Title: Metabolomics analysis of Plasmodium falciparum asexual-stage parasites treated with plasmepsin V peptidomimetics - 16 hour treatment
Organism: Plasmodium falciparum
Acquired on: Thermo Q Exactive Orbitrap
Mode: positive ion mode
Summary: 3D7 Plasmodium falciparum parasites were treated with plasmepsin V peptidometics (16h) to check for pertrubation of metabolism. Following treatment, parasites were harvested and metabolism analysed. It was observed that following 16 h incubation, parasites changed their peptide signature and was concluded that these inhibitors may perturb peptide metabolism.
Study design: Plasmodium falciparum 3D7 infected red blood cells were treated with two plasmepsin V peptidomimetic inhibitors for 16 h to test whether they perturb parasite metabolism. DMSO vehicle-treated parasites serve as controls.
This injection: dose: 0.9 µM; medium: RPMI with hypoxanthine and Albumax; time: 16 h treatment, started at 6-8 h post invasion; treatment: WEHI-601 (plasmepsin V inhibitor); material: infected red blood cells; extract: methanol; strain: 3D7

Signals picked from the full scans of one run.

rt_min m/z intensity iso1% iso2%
11.85 192.123 2.2e5 - -
11.85 214.100 2.0e5 - -
11.85 260.053 1.5e5 - -
11.85 227.114 8.0e4 - -
11.86 104.070 1.7e5 - -
11.86 465.168 7.1e4 - -
11.86 268.893 6.3e4 - -
11.86 230.113 6.0e4 - -
11.86 177.092 4.6e4 - -
11.86 185.042 4.0e4 - -
11.86 165.054 3.4e4 - -
11.88 222.112 6.3e4 - -
11.88 340.315 5.5e4 - -
11.88 173.042 5.5e4 - -
11.88 326.080 5.0e4 - -
11.88 340.041 4.9e4 - -
11.88 144.065 3.8e4 - -
11.90 154.059 3.8e4 - -
11.90 412.795 3.5e4 - -
11.91 424.024 3.4e4 - -
11.93 267.155 6.5e4 - -
11.93 163.133 3.9e4 - -
11.93 462.850 3.6e4 - -
11.95 212.062 8.6e4 - -
11.95 148.097 6.9e4 - -
11.95 261.119 4.0e4 - -
11.98 455.166 9.9e4 - -
11.98 126.055 8.4e4 - -
11.98 393.311 4.6e4 - -
11.98 217.154 3.8e4 - -
11.99 212.087 2.8e5 - -
11.99 245.082 1.6e5 - -
11.99 146.081 1.4e5 - -
11.99 212.176 4.5e4 - -
11.99 615.182 4.0e4 - -
12.01 285.241 5.9e4 - -
12.01 348.773 4.1e4 - -
12.03 373.978 9.2e4 - -
12.03 152.056 6.6e4 - -
12.03 302.564 5.7e4 - -
12.03 304.248 4.1e4 - -
12.03 174.038 3.8e4 - -
12.03 100.076 3.4e4 - -
12.03 213.178 3.4e4 - -
12.03 156.102 3.2e4 - -
12.06 413.970 6.9e4 - -
12.06 435.979 6.5e4 - -
12.06 339.176 5.7e4 - -
12.08 242.158 2.0e5 - -
12.08 212.079 1.4e5 - -
12.08 733.253 1.0e5 - -
12.08 402.144 5.9e4 - -
12.08 183.065 5.6e4 - -
12.08 199.169 5.1e4 - -
12.08 373.138 4.8e4 - -
12.08 462.850 4.5e4 - -
12.09 166.050 2.6e5 - -
12.09 178.071 2.4e5 - -
12.09 202.043 1.8e5 - -
12.09 196.081 1.6e5 - -
12.09 268.014 1.5e5 - -
12.09 192.087 1.4e5 - -
12.09 212.116 1.3e5 - -
12.09 162.050 1.1e5 - -
12.09 201.037 8.6e4 - -
12.09 257.152 7.4e4 - -
12.09 183.026 4.9e4 - -
12.09 128.070 4.7e4 - -
12.09 212.016 4.5e4 - -
12.09 212.178 4.5e4 - -
12.09 165.054 3.8e4 - -
12.09 143.034 3.8e4 - -
12.09 656.168 3.7e4 - -
12.11 247.128 9.5e4 - -
12.11 114.091 8.5e4 - -
12.11 212.068 8.0e4 - -
12.11 813.681 6.2e4 - -
12.11 479.943 5.6e4 - -
12.11 374.237 4.6e4 - -
12.11 224.100 4.5e4 - -
12.11 246.108 4.1e4 - -
12.11 123.055 3.2e4 - -
12.12 308.006 8.5e4 - -
12.12 329.174 7.1e4 - -
12.12 351.996 5.6e4 - -
12.12 581.960 5.0e4 - -
12.12 362.022 4.3e4 - -
12.12 330.015 3.8e4 - -
12.12 277.730 3.6e4 - -
12.17 284.222 5.7e4 - -
12.19 223.019 7.6e4 - -
12.19 599.400 5.9e4 - -
12.19 296.051 5.5e4 - -
12.19 215.129 3.5e4 - -
12.19 173.129 3.2e4 - -
12.21 216.123 1.5e5 - -
12.21 453.277 7.7e4 - -
12.21 212.123 6.0e4 - -
12.21 162.076 5.4e4 - -
12.21 340.314 4.8e4 - -
12.21 189.073 4.0e4 - -
12.21 234.096 3.9e4 - -
12.22 189.123 1.1e5 - -
12.22 147.113 1.0e5 - -
12.22 340.191 8.5e4 - -
12.22 199.060 7.0e4 - -
12.22 130.966 6.3e4 - -
12.22 158.154 4.9e4 - -
12.22 340.718 3.9e4 - -
12.24 212.061 1.4e5 - -
12.24 212.134 1.0e5 - -
12.24 227.199 6.5e4 - -
12.24 116.052 6.1e4 - -
12.24 227.138 5.1e4 - -
12.25 701.491 1.1e5 21 -
12.25 235.117 1.0e5 - -
12.25 337.160 9.0e4 - -
12.25 176.092 5.4e4 - -
12.25 452.359 5.4e4 - -
12.27 300.098 1.8e5 - -
12.27 682.517 4.0e4 - -
12.27 232.129 3.8e4 - -
12.27 316.073 3.2e4 - -
12.29 116.059 1.4e5 - -
12.29 116.102 1.1e5 - -
12.29 340.225 9.1e4 - -
12.29 265.998 6.5e4 - -
12.29 340.203 5.3e4 - -
12.29 464.881 5.1e4 - -
12.29 231.170 4.2e4 - -
12.30 116.064 1.4e5 - -
12.30 245.186 1.2e5 - -
12.30 217.069 5.1e4 - -
12.30 371.963 4.7e4 - -
12.30 326.280 4.1e4 - -
12.32 224.128 2.0e5 13 -
12.32 231.134 1.6e5 - -
12.32 731.239 1.5e5 45 -
12.32 200.027 1.1e5 - -
12.32 246.091 7.7e4 - -
12.32 238.071 6.1e4 - -
12.32 407.166 6.1e4 - -
12.32 342.264 5.7e4 - -
12.34 117.068 1.4e5 - -
12.34 256.059 1.2e5 - -
12.34 160.034 1.1e5 - -
12.34 456.351 6.4e4 - -
12.34 154.026 5.1e4 - -
12.35 340.216 1.3e5 - -
12.35 336.066 8.7e4 - -
12.37 143.081 3.0e5 - -
12.37 116.085 2.5e5 - -
12.37 116.054 1.2e5 - -
12.37 342.238 1.0e5 - -
12.37 281.113 6.5e4 - -
12.37 116.049 5.8e4 - -
12.37 231.185 3.9e4 - -
12.38 238.092 1.1e5 - -
12.38 260.074 4.6e4 - -
12.38 193.143 4.4e4 - -
12.38 167.107 4.2e4 - -
12.40 212.087 2.4e5 - -
12.40 332.257 4.5e4 - -
12.42 212.129 9.6e4 - -
12.42 212.067 9.0e4 - -
12.42 212.056 8.1e4 - -
12.42 340.328 7.7e4 - -
12.42 116.038 7.2e4 - -
12.42 357.282 6.8e4 - -
12.42 340.203 6.5e4 - -
12.42 453.449 4.7e4 - -
12.43 158.092 6.6e4 - -
12.43 340.180 5.6e4 - -
12.43 462.349 5.6e4 - -
12.43 374.857 4.7e4 - -
12.45 300.204 9.3e4 - -
12.45 247.166 7.7e4 - -
12.45 256.081 4.5e4 - -
12.45 412.796 3.9e4 - -
12.45 185.042 3.6e4 - -
12.45 250.892 3.6e4 - -
12.45 526.372 3.3e4 - -
12.45 183.101 3.3e4 - -
12.47 218.112 8.3e4 - -
12.47 251.164 7.7e4 - -
12.47 227.152 5.5e4 - -
12.47 175.119 4.6e4 - -
12.47 308.885 4.4e4 - -
12.50 212.033 7.7e4 - -
12.51 202.921 9.1e4 - -
12.51 268.893 9.0e4 - -
12.51 289.104 4.4e4 - -
12.53 166.975 5.5e4 - -
12.53 167.053 4.2e4 - -
12.55 342.265 6.0e4 - -
12.55 151.032 4.7e4 - -
12.56 288.101 1.4e5 - -
12.56 212.129 1.0e5 - -
12.56 340.327 7.2e4 - -
12.56 392.286 5.9e4 - -
